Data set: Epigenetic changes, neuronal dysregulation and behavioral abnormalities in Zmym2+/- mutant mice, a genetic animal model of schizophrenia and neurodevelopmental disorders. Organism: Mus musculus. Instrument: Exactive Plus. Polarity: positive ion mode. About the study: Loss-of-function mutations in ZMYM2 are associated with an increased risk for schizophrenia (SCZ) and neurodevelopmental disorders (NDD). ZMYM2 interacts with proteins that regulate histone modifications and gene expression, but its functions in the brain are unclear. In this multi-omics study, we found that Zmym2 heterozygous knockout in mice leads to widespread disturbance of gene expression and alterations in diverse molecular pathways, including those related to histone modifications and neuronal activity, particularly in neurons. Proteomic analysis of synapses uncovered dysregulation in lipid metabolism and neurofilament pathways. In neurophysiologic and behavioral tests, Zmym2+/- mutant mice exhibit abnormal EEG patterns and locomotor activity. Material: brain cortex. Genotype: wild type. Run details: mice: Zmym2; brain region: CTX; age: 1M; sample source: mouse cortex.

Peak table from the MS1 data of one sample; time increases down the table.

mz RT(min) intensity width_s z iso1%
284.295 5.64 2.7e5 5 1 21
711.576 5.64 2.0e5 3 1 52
325.274 5.64 7.5e4 7 - -
343.285 5.65 2.1e5 5 1 27
496.250 5.65 1.1e5 3 - -
491.295 5.65 1.1e5 4 - -
395.353 5.65 9.5e4 9 - -
436.356 5.67 1.2e5 3 - -
504.391 5.67 1.1e5 3 - -
550.388 5.68 5.2e5 3 1 34
365.267 5.68 1.3e5 5 - -
503.373 5.68 7.7e4 31 - -
509.346 5.68 1.4e5 3 1 26
449.325 5.68 9.4e4 4 - -
517.387 5.68 8.0e4 8 - -
369.337 5.69 2.8e5 4 - -
377.303 5.69 2.8e5 3 1 21
355.216 5.69 1.8e5 3 1 20
386.363 5.69 1.4e5 3 1 24
369.200 5.69 1.0e5 3 - -
533.382 5.69 8.6e4 4 - -
355.321 5.69 2.6e5 3 1 22
301.212 5.69 2.2e5 2 1 19
295.195 5.69 2.1e5 3 1 19
477.356 5.69 1.4e5 5 1 29
491.371 5.69 1.4e5 3 1 37
393.299 5.69 1.3e5 3 - -
470.421 5.69 1.3e5 17 1 39
551.435 5.69 1.2e5 3 1 34
327.221 5.69 1.1e5 3 - -
377.198 5.69 1.0e5 4 - -
431.170 5.69 8.8e4 5 - -
573.416 5.69 8.8e4 3 - -
539.350 5.69 8.3e4 4 1 41
561.414 5.69 8.2e4 5 1 39
337.310 5.69 8.0e4 4 - -
513.435 5.69 8.0e4 23 - -
363.182 5.70 1.8e5 4 - -
380.173 5.70 9.9e4 3 - -
428.374 5.71 2.4e5 5 1 28
324.290 5.71 1.8e5 3 1 23
414.358 5.71 1.5e5 6 1 28
329.245 5.71 8.9e4 3 - -
420.319 5.71 8.7e4 5 - -
642.517 5.71 8.2e4 3 - -
411.347 5.71 5.6e5 4 1 27
433.329 5.71 3.7e5 4 1 27
442.390 5.72 2.8e5 5 1 30
393.337 5.72 2.3e5 5 1 30
375.326 5.72 1.0e5 4 - -
598.490 5.72 9.4e4 3 1 37
404.301 5.72 9.1e4 3 - -
461.361 5.72 8.9e4 23 - -
328.321 5.72 6.9e5 3 1 23
350.304 5.72 2.3e5 3 1 22
401.342 5.72 1.9e5 3 - -
554.463 5.73 1.3e5 4 1 36
466.411 5.74 1.7e5 4 1 33
354.337 5.74 1.4e5 3 1 24
510.437 5.74 1.3e5 4 1 35
451.149 5.74 7.8e4 26 - -
408.309 5.75 5.7e5 4 1 25
399.251 5.75 3.9e5 7 1 27
228.196 5.75 3.7e5 4 1 17
417.369 5.75 2.7e5 4 1 27
422.384 5.75 1.7e5 4 - -
244.191 5.75 1.1e5 4 - -
353.245 5.75 8.2e4 3 - -
378.358 5.75 1.8e5 4 1 28
361.332 5.75 9.2e4 5 - -
317.305 5.76 2.7e5 4 1 22
552.371 5.76 1.0e5 5 - -
242.212 5.76 9.6e4 4 - -
334.332 5.76 1.2e5 4 1 24
348.290 5.76 1.6e5 3 1 24
352.321 5.76 7.5e4 4 - -
497.378 5.77 8.8e4 3 - -
315.337 5.78 1.4e5 3 1 25
519.360 5.78 2.2e5 3 1 34
306.277 5.79 6.9e5 3 1 20
450.158 5.79 2.0e5 27 - -
338.342 5.79 1.4e5 5 1 24
406.330 5.79 1.3e5 4 1 23
475.298 5.79 1.1e5 3 1 31
252.046 5.80 2.7e5 27 - -
492.324 5.80 1.5e5 3 1 38
384.347 5.80 1.3e5 4 1 25
447.345 5.80 9.1e4 22 - -
240.268 5.80 8.9e4 3 - -
315.290 5.81 1.8e5 8 1 24
550.355 5.81 1.5e5 9 - -
425.215 5.82 2.4e5 32 - -
297.083 5.82 1.3e5 4 - -
455.335 5.82 1.3e5 4 - -
441.298 5.82 7.6e4 25 - -
413.267 5.83 1.5e5 27 1 31
402.358 5.84 1.6e5 10 1 26
508.414 5.84 8.3e4 3 - -
398.275 5.84 1.2e5 3 - -
257.248 5.84 7.6e4 6 - -
739.607 5.85 3.8e5 3 1 53
385.332 5.85 1.7e5 4 - -
518.406 5.85 1.5e5 4 - -
711.576 5.85 1.5e5 4 - -
399.347 5.85 1.4e5 4 - -
388.342 5.85 2.7e5 4 1 23
565.366 5.85 1.2e5 3 1 24
456.441 5.85 9.0e4 4 1 31
393.299 5.86 1.8e5 5 - -
434.170 5.87 2.1e5 6 1 30
407.314 5.87 9.4e4 9 - -
395.215 5.88 9.3e4 3 - -
327.228 5.88 2.0e5 3 1 24
321.210 5.88 1.6e5 4 1 19
389.198 5.88 1.1e5 4 - -
451.378 5.88 9.2e4 5 - -
494.173 5.89 1.9e5 4 1 41
381.232 5.89 7.6e4 3 - -
374.306 5.90 9.1e4 3 - -
339.288 5.90 4.3e5 3 1 22
445.120 5.90 1.9e5 3 1 35
488.312 5.90 1.0e5 3 1 35
365.303 5.92 3.5e5 3 1 27
371.101 5.92 2.6e5 4 1 28
554.177 5.92 5.5e5 3 1 45
711.576 5.92 2.9e5 2 1 39
358.332 5.92 1.2e5 3 - -
460.258 5.93 2.3e5 2 - -
439.257 5.93 1.6e5 1 - -
534.263 5.93 1.4e5 1 - -
479.296 5.93 1.2e5 1 - -
370.295 5.93 1.2e5 2 - -
456.404 5.94 2.1e5 3 - -
404.236 5.94 1.6e5 2 - -
329.159 5.94 1.4e5 2 - -
469.389 5.94 1.3e5 25 - -
724.573 5.94 1.2e5 1 - -
517.273 5.95 2.7e5 2 - -
746.596 5.95 2.6e5 3 - -
416.354 5.95 2.6e5 1 - -
250.261 5.95 7.2e5 4 - -
770.577 5.95 3.6e5 5 - -
486.416 5.95 2.7e5 2 - -
556.458 5.95 2.2e5 2 - -
598.468 5.95 2.2e5 1 - -
255.232 5.95 1.5e5 20 - -
298.310 5.96 2.0e5 2 - -
818.567 5.96 7.9e5 4 1 50
300.298 5.96 5.0e5 4 - -
769.574 5.96 4.4e5 4 - -
807.593 5.96 3.0e5 4 - -
371.317 5.96 2.7e5 6 - -
287.286 5.96 1.7e5 2 - -
747.592 5.97 7.8e5 5 1 34
402.338 5.97 7.1e5 3 - -
403.343 5.97 3.2e5 3 - -
824.585 5.97 3.0e5 5 1 62
357.301 5.97 2.9e5 2 - -
444.272 5.97 2.8e5 5 - -
584.489 5.97 2.5e5 4 - -
467.279 5.97 4.9e5 7 - -
317.306 5.97 2.2e5 4 - -
355.322 5.97 1.7e5 3 - -
457.284 5.98 7.2e5 6 1 37
344.314 5.98 6.3e5 4 - -
493.311 5.98 5.0e5 6 - -
512.432 5.98 3.6e5 6 - -
416.354 5.98 3.6e5 3 - -
343.296 5.98 2.9e5 5 - -
458.420 5.98 3.3e5 2 - -
439.257 5.98 3.0e5 3 - -
483.405 5.98 1.9e5 7 - -
511.256 5.99 2.6e5 6 - -
450.288 5.99 3.4e5 7 - -
404.237 5.99 2.0e5 2 - -
332.288 5.99 1.9e5 13 - -
525.272 6.00 2.9e5 6 - -
460.258 6.00 2.4e5 3 - -
302.269 6.00 1.3e5 3 - -
526.448 6.00 3.1e5 11 - -
540.463 6.00 2.4e5 13 - -
251.047 6.00 1.5e5 2 - -
272.259 6.00 9.3e4 2 - -
369.337 6.01 2.8e5 3 - -
383.352 6.01 2.8e5 3 - -
278.233 6.01 2.5e5 31 - -
411.347 6.01 2.2e5 5 - -
486.416 6.01 2.2e5 1 - -
500.432 6.01 1.8e5 2 - -
377.269 6.01 1.5e5 5 - -
528.246 6.01 1.4e5 3 - -
469.389 6.01 1.3e5 3 - -
505.388 6.01 1.2e5 4 - -
391.319 6.01 1.2e5 2 - -
551.253 6.01 2.2e5 4 - -
712.578 6.01 1.9e5 7 - -
433.330 6.01 1.6e5 3 - -
542.442 6.01 1.4e5 3 - -
547.398 6.01 1.3e5 2 - -
654.531 6.01 1.0e5 14 - -
269.248 6.01 1.0e5 148 - -
428.374 6.02 1.3e5 8 - -
393.336 6.02 1.3e5 3 - -
246.207 6.02 1.2e5 39 - -
442.389 6.02 2.3e5 7 - -
534.263 6.02 1.8e5 3 - -
545.237 6.02 1.2e5 3 - -
554.442 6.02 1.1e5 3 - -
241.217 6.02 9.0e4 78 - -
386.399 6.03 1.1e5 3 - -
509.421 6.03 1.0e5 5 - -
447.345 6.03 2.7e5 5 1 31
743.544 6.03 1.1e5 5 - -
381.258 6.03 1.1e5 4 - -
527.451 6.03 7.8e4 4 - -
425.363 6.04 6.2e5 4 1 30
407.353 6.04 3.0e5 3 - -
341.322 6.04 1.4e5 2 - -
458.348 6.04 1.2e5 105 - -
389.342 6.04 1.2e5 3 - -
382.327 6.04 1.1e5 4 - -
456.405 6.04 2.7e5 5 - -
596.386 6.04 1.9e5 7 - -
401.342 6.06 5.7e5 4 1 28
711.575 6.06 3.0e5 8 - -
590.427 6.06 7.7e4 3 - -
781.633 6.07 1.3e5 3 1 57
423.324 6.07 1.2e5 3 - -
596.490 6.07 1.2e5 28 - -
331.321 6.09 1.2e5 3 - -
348.348 6.09 8.1e4 3 - -
436.401 6.09 7.8e4 4 1 45
519.405 6.11 1.2e5 10 - -
395.314 6.11 1.0e5 4 - -
342.337 6.12 8.0e4 6 - -
421.329 6.12 7.9e4 3 - -
771.575 6.13 5.1e5 3 1 49
279.159 6.13 2.7e5 5 1 20
416.374 6.13 1.6e5 14 1 34
449.338 6.13 4.1e5 4 1 28
429.241 6.13 3.0e5 4 1 32
803.544 6.13 9.6e4 2 1 53
626.349 6.14 2.3e5 3 1 43
409.293 6.15 7.6e4 3 - -
337.272 6.15 7.5e4 33 - -
336.327 6.16 5.0e5 4 1 30
358.309 6.16 2.7e5 3 - -
367.369 6.16 8.7e4 3 - -
357.301 6.17 1.8e5 7 - -
379.283 6.17 8.4e4 7 - -
552.404 6.17 1.6e5 3 1 38
497.420 6.17 1.3e5 26 - -
413.363 6.18 1.0e5 5 - -
457.293 6.18 8.1e4 7 1 39
566.350 6.19 1.2e5 31 - -
402.359 6.23 7.4e5 4 1 28
388.343 6.23 4.5e5 4 1 24
356.353 6.23 9.4e4 5 1 27
409.272 6.23 8.3e4 3 - -
259.191 6.24 1.2e5 4 - -
425.215 6.25 2.6e5 88 - -
354.270 6.25 3.0e5 33 1 14
351.288 6.25 1.6e5 4 - -
369.352 6.25 1.3e5 4 1 32
369.241 6.25 1.0e5 29 - -
395.314 6.29 6.1e5 3 1 25
373.332 6.30 1.6e5 3 1 20
385.235 6.31 2.4e5 36 - -
367.337 6.31 1.0e5 3 1 26
353.305 6.31 8.1e4 7 - -
464.387 6.33 1.3e5 3 - -
312.326 6.33 1.2e5 4 1 20
422.398 6.33 8.3e4 4 1 32
467.387 6.34 1.1e5 2 - -
427.356 6.34 1.4e5 3 1 35
567.381 6.34 1.1e5 3 1 37
468.391 6.34 8.6e4 4 - -
437.340 6.35 1.3e5 3 1 31
548.427 6.35 9.7e4 7 2 73
427.283 6.35 1.0e5 11 1 32
439.379 6.36 3.7e5 5 1 27
461.361 6.37 2.2e5 5 1 31
470.421 6.37 2.2e5 6 1 32
421.368 6.37 1.5e5 5 - -
236.060 6.38 7.8e4 22 - -
405.301 6.38 2.7e5 11 1 29
323.226 6.38 2.1e5 3 1 21
329.243 6.38 2.1e5 3 1 16
514.448 6.38 1.1e5 26 - -
397.231 6.38 9.9e4 3 - -
419.350 6.38 9.3e4 4 - -
355.253 6.38 9.0e4 3 - -
236.084 6.38 8.4e4 27 - -
607.498 6.38 7.8e4 3 - -
629.480 6.38 7.6e4 3 - -
383.247 6.39 1.8e5 4 1 18
391.214 6.39 1.7e5 4 - -
408.204 6.39 1.1e5 3 - -
484.473 6.39 1.0e5 3 1 30
405.229 6.39 8.6e4 4 - -
459.201 6.39 8.0e4 4 - -
411.384 6.39 7.7e4 8 - -
236.062 6.39 7.7e4 5 - -
432.333 6.40 9.3e4 4 - -
533.419 6.40 8.3e4 19 - -
430.390 6.41 2.0e5 15 - -
739.608 6.41 8.3e4 2 - -
578.387 6.43 9.1e4 8 - -
397.368 6.43 1.6e5 10 1 27
343.321 6.43 1.2e5 9 - -
688.500 6.44 7.6e4 3 1 54
511.437 6.44 1.0e5 19 - -
566.443 6.44 9.4e4 4 - -
369.352 6.44 8.3e4 5 - -
367.319 6.45 6.2e5 4 1 24
571.398 6.45 3.7e5 4 1 36
409.330 6.45 3.2e5 9 - -
345.337 6.45 1.2e5 3 - -
355.321 6.45 2.6e5 7 1 27
638.423 6.46 1.3e5 3 1 43
372.348 6.46 8.3e4 9 - -
425.340 6.46 7.6e5 4 1 31
385.347 6.46 3.6e5 4 1 29
546.490 6.46 2.2e5 4 1 40
312.327 6.47 3.2e5 4 1 22
334.309 6.47 8.3e4 3 - -
451.149 6.49 7.7e4 28 - -
417.301 6.52 9.0e4 11 1 40
659.485 6.52 7.5e4 5 2 55
577.448 6.53 1.3e5 9 - -
637.469 6.53 7.8e4 3 2 78
593.443 6.54 8.9e4 5 2 74
577.950 6.54 8.7e4 5 - -
378.337 6.56 9.0e4 3 - -
571.430 6.57 8.1e4 3 2 86
385.332 6.58 2.4e5 5 1 21
549.416 6.58 1.2e5 4 - -
377.301 6.58 1.8e5 3 - -
718.634 6.58 1.1e5 4 1 54
527.403 6.59 1.1e5 3 2 63
690.602 6.59 8.5e4 3 1 50
573.407 6.59 6.8e5 3 1 34
697.659 6.59 6.7e5 2 1 37
675.677 6.59 5.0e5 3 1 51
376.298 6.60 6.8e5 3 - -
396.395 6.60 1.6e5 4 1 32
554.479 6.60 1.5e5 59 - -
701.620 6.60 8.6e4 4 1 66
551.425 6.60 5.2e5 4 1 40
321.316 6.60 3.1e5 4 1 27
778.633 6.61 5.6e5 4 1 59
364.322 6.61 7.8e4 4 - -
398.375 6.61 1.3e5 3 - -
436.413 6.61 1.1e5 3 1 26
505.389 6.62 1.5e5 3 - -
347.295 6.62 1.4e5 4 1 25
746.664 6.62 4.3e5 3 1 51
414.431 6.62 1.4e5 4 - -
494.307 6.63 9.6e4 4 - -
435.345 6.64 1.4e5 11 1 35
644.427 6.64 7.7e5 3 1 33
418.390 6.64 6.4e5 3 1 27
795.670 6.64 5.0e5 3 1 59
729.405 6.64 1.7e5 4 - -
295.300 6.64 1.4e5 3 - -
730.407 6.66 7.6e4 3 - -
478.178 6.66 1.4e5 3 1 40
484.436 6.68 1.4e5 6 - -
453.394 6.68 2.5e5 6 1 28
435.384 6.68 9.6e4 5 - -
443.304 6.70 5.9e5 12 - -
655.384 6.70 4.2e5 11 - -
475.377 6.70 1.1e5 5 - -
411.384 6.70 1.1e5 11 - -
371.102 6.70 1.0e5 9 - -
628.196 6.70 3.7e5 3 1 53
293.175 6.70 2.3e5 10 1 20
492.405 6.70 1.9e5 9 - -
799.607 6.70 1.4e5 9 - -
420.383 6.70 1.1e5 4 1 30
479.376 6.70 9.0e4 10 - -
411.363 6.70 7.7e4 3 1 43
422.325 6.72 2.1e5 14 - -
452.365 6.73 2.5e5 11 - -
518.422 6.73 1.7e5 10 1 42
525.452 6.73 9.4e4 25 - -
860.611 6.73 7.2e5 7 1 34
419.293 6.74 1.4e5 2 - -
528.463 6.74 1.1e5 41 - -
441.273 6.74 8.3e4 9 - -
275.164 6.74 3.3e5 10 1 23
568.193 6.74 1.6e5 4 - -
854.652 6.74 1.4e5 7 - -
606.469 6.74 1.3e5 7 2 77
656.387 6.74 1.1e5 10 - -
441.267 6.74 1.0e5 11 - -
771.576 6.74 1.0e5 13 1 52
800.611 6.74 8.0e4 8 - -
444.307 6.75 8.5e4 9 - -
419.346 6.76 2.3e5 12 - -
